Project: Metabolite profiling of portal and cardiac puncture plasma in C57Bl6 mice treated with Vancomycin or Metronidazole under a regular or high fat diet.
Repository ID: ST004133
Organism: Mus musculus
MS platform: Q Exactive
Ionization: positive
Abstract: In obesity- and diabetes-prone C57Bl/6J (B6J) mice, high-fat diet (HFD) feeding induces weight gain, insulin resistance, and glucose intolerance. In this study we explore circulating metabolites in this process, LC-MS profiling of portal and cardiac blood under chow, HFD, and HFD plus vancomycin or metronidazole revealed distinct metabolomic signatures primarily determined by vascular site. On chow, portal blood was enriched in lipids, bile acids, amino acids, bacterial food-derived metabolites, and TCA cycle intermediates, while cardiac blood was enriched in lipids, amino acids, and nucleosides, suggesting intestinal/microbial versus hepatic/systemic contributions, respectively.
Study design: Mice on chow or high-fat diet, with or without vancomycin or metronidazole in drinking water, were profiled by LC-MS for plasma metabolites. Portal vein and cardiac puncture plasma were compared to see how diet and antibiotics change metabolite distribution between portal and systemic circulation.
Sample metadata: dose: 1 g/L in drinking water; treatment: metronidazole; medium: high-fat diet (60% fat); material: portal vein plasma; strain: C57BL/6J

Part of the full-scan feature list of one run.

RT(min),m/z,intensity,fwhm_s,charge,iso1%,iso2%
7.66,443.270,6.0e5,3,2,47,-
7.66,401.259,2.8e5,3,2,39,-
7.66,650.278,2.4e5,2,-,-,-
7.66,248.890,2.3e5,2,-,-,-
7.67,102.127,2.0e6,2,-,-,-
7.67,538.384,1.8e6,3,1,28,-
7.67,158.921,1.2e6,2,-,-,-
7.67,180.903,9.3e5,2,-,-,-
7.67,242.924,7.7e5,2,-,-,-
7.67,628.294,2.5e5,2,1,32,-
7.67,480.342,2.3e5,3,1,28,-
7.67,576.339,4.8e5,3,1,34,13
7.67,588.339,4.0e5,3,1,35,-
7.67,264.863,3.0e5,2,-,-,-
7.67,189.051,2.9e5,4,-,-,-
7.68,258.897,1.4e6,3,1,5,15
7.68,196.877,1.2e6,2,-,-,-
7.68,106.950,6.7e5,4,-,-,-
7.68,644.268,2.2e5,2,1,42,-
7.68,198.875,1.7e5,2,-,-,-
7.68,280.837,3.7e5,3,-,-,-
7.68,233.077,3.3e5,7,-,-,-
7.68,453.734,3.3e5,4,2,52,-
7.68,277.103,1.7e5,3,-,-,-
7.69,123.927,4.0e5,1,-,-,-
7.69,342.858,3.6e5,4,-,-,-
7.69,391.281,2.0e5,14,-,-,-
7.69,174.895,2.2e6,2,-,-,-
7.69,426.819,4.3e5,4,-,-,-
7.69,176.893,3.2e5,4,-,-,-
7.70,212.851,2.4e6,4,-,-,-
7.70,214.849,5.3e5,4,-,-,-
7.70,296.811,5.2e5,3,-,-,-
7.70,360.830,3.9e5,4,-,-,-
7.70,380.771,3.5e5,3,-,-,-
7.70,510.780,3.1e5,2,-,-,-
7.70,364.798,2.6e5,3,-,-,-
7.70,294.841,4.6e5,3,-,-,-
7.70,610.713,3.5e5,3,-,-,-
7.70,464.199,3.1e5,4,2,46,-
7.70,210.881,2.5e5,3,-,-,-
7.70,694.673,2.4e5,2,-,-,-
7.70,612.712,1.9e5,3,-,-,-
7.70,526.755,8.1e5,3,1,5,49
7.70,252.044,6.8e5,4,-,-,-
7.70,690.250,4.7e5,3,1,34,12
7.70,626.688,2.7e5,2,-,-,-
7.70,710.648,2.3e5,2,-,-,-
7.70,628.685,2.3e5,2,-,-,-
7.70,594.741,1.8e5,3,-,-,-
7.71,374.806,1.3e6,2,-,-,-
7.71,358.832,1.3e6,3,1,3,-
7.71,542.728,1.3e6,2,1,8,44
7.71,442.793,1.1e6,3,-,-,-
7.71,548.369,5.6e5,5,-,-,-
7.71,79.989,2.9e5,5,-,-,-
7.71,298.809,1.5e5,3,-,-,-
7.71,458.767,1.6e6,3,1,8,43
7.71,376.804,4.4e5,3,-,-,-
7.71,126.920,2.6e5,4,-,-,-
7.71,112.895,1.6e5,4,-,-,-
7.72,730.243,1.4e6,3,1,36,30
7.72,726.212,4.9e5,3,1,36,25
7.72,444.791,4.3e5,3,-,-,-
7.72,710.238,2.4e5,3,-,-,-
7.72,254.159,2.1e5,3,-,-,-
7.72,642.252,1.6e6,3,1,33,14
7.72,586.324,3.3e5,4,-,-,-
7.72,549.372,2.4e5,3,-,-,-
7.72,798.229,2.0e5,3,-,-,-
7.72,715.273,2.0e5,3,1,63,-
7.73,506.358,2.3e5,3,-,-,-
7.73,365.895,1.9e5,2,-,-,-
7.73,702.212,1.6e5,2,-,-,-
7.73,630.309,1.3e6,5,1,34,-
7.74,86.096,1.3e6,5,1,8,-
7.74,118.086,7.4e5,19,-,-,-
7.74,363.897,6.2e5,2,-,-,-
7.74,618.252,5.8e5,3,1,30,20
7.74,714.269,5.5e5,4,-,-,-
7.74,131.090,3.3e5,4,-,-,-
7.74,74.060,7.8e5,1,-,-,-
7.74,130.122,2.9e5,5,-,-,-
7.74,585.291,2.5e5,3,-,-,-
7.74,750.210,1.9e5,3,-,-,-
7.74,447.858,1.6e5,2,-,-,-
7.74,345.887,1.5e5,2,-,-,-
7.74,281.935,1.5e5,2,-,-,-
7.74,184.072,5.7e5,7,-,-,-
7.74,347.923,4.2e5,3,-,-,-
7.74,651.281,1.8e5,2,-,-,-
7.74,124.999,1.7e5,4,-,-,-
7.75,102.054,1.9e6,2,-,-,-
7.75,584.307,9.6e5,3,1,37,-
7.75,666.252,8.6e5,3,1,34,16
7.75,279.937,8.0e5,2,-,-,-
7.75,261.926,3.5e5,3,-,-,-
7.75,245.952,2.8e5,3,-,-,-
7.75,330.109,1.9e5,3,-,-,-
7.75,632.310,1.6e5,3,-,-,-
7.75,223.971,9.1e5,3,-,-,-
7.75,247.127,3.3e5,3,-,-,-
7.75,263.963,3.1e5,3,-,-,-
7.75,719.335,2.7e5,2,1,40,-
7.75,556.276,2.2e5,4,-,-,-
7.75,207.205,2.1e5,8,-,-,-
7.75,431.884,1.7e5,2,-,-,-
7.76,644.268,6.1e5,3,1,31,-
7.76,180.002,2.7e6,3,1,5,7
7.76,566.317,1.8e6,3,1,32,-
7.76,207.997,5.1e5,3,-,-,-
7.76,628.294,4.6e5,3,1,38,-
7.76,650.278,4.0e5,3,-,-,-
7.76,548.355,2.2e5,3,-,-,-
7.76,703.361,1.7e5,2,-,-,-
7.77,130.049,1.3e6,3,-,-,-
7.77,84.044,2.9e5,3,-,-,-
7.77,717.318,1.5e5,2,-,-,-
7.77,74.060,1.2e6,3,1,3,-
7.77,104.070,5.3e5,3,-,-,-
7.78,548.309,1.2e6,3,1,30,8
7.78,192.023,2.0e5,2,-,-,-
7.78,331.949,1.9e5,3,-,-,-
7.78,701.345,1.7e5,2,-,-,-
7.78,242.924,2.0e5,4,-,-,-
7.78,180.903,1.9e5,3,-,-,-
7.78,612.319,1.8e5,2,-,-,-
7.78,279.099,1.7e5,3,-,-,-
7.78,164.028,5.9e5,3,-,-,-
7.78,282.118,2.2e5,2,-,-,-
7.79,532.277,2.0e5,2,-,-,-
7.79,144.981,1.9e5,3,-,-,-
7.79,532.335,3.2e5,3,-,-,-
7.79,72.080,2.0e5,4,-,-,-
7.80,150.112,5.0e5,3,-,-,-
7.80,130.086,6.5e5,4,-,-,-
7.80,626.278,4.7e5,3,1,33,-
7.80,181.961,3.7e5,4,-,-,-
7.80,202.117,2.1e5,3,-,-,-
7.80,376.205,1.9e5,3,2,37,-
7.81,610.304,2.8e5,6,1,45,-
7.81,165.987,8.8e5,4,-,-,-
7.82,86.096,7.9e5,3,-,-,-
7.82,128.106,2.0e5,6,-,-,-
7.82,482.321,1.5e5,3,-,-,-
7.82,560.290,7.1e5,3,1,42,-
7.82,502.325,2.2e5,2,-,-,-
7.82,603.281,1.7e5,7,-,-,-
7.83,246.168,9.4e5,4,1,17,-
7.83,521.299,2.4e5,3,-,-,-
7.83,150.013,8.3e5,5,-,-,-
7.83,423.272,3.4e5,2,-,-,-
7.83,778.482,2.1e5,2,-,-,-
7.83,511.392,1.6e5,2,-,-,-
7.83,130.082,2.4e5,5,-,-,-
7.84,789.980,1.9e5,2,2,75,-
7.84,508.337,5.0e5,5,1,26,-
7.84,510.389,4.2e5,4,-,-,-
7.84,124.333,1.7e5,4,-,-,-
7.85,88.039,6.7e5,4,-,-,-
7.85,602.279,4.2e5,7,-,-,-
7.85,159.931,1.6e5,2,-,-,-
7.85,503.329,1.6e5,3,-,-,-
7.85,645.341,1.5e5,2,-,-,-
7.85,124.082,7.7e5,4,-,-,-
7.85,478.327,5.2e5,3,-,-,-
7.85,465.784,3.3e5,2,-,-,-
7.85,777.980,2.5e5,4,-,-,-
7.85,765.980,2.4e5,4,-,-,-
7.85,479.325,1.7e5,4,-,-,-
7.85,159.929,1.5e5,3,-,-,-
7.86,599.435,1.6e5,4,-,-,-
7.86,318.189,1.5e5,3,-,-,-
7.86,124.999,1.8e5,1,-,-,-
7.86,83.060,1.8e5,2,-,-,-
7.87,540.362,6.9e5,4,1,31,-
7.87,766.482,2.7e5,4,-,-,-
7.87,116.106,2.1e5,4,-,-,-
7.87,556.276,2.0e5,4,-,-,-
7.87,465.283,4.8e5,4,-,-,-
7.87,162.075,2.5e5,35,-,-,-
7.87,120.101,1.5e6,2,-,-,-
7.87,586.305,6.6e5,8,1,34,-
7.88,540.303,1.7e5,5,-,-,-
7.88,245.148,1.7e5,2,-,-,-
7.88,106.049,2.7e6,2,-,-,-
7.88,508.373,8.5e5,3,1,33,-
7.88,496.367,7.0e5,1,-,-,-
7.89,90.054,9.2e5,1,-,-,-
7.89,90.976,5.2e5,5,-,-,-
7.92,482.321,1.4e6,4,1,26,5
7.92,532.277,1.2e6,3,1,26,-
7.92,520.278,3.8e5,3,1,35,-
7.93,516.303,1.6e6,3,1,26,-
7.93,142.947,2.1e5,9,-,-,-
7.93,645.319,2.0e5,3,-,-,-
7.93,584.289,1.7e5,3,1,31,-
7.93,629.346,1.0e6,4,1,31,6
7.93,504.303,5.7e5,3,1,30,-
7.93,627.330,3.1e5,2,1,30,-
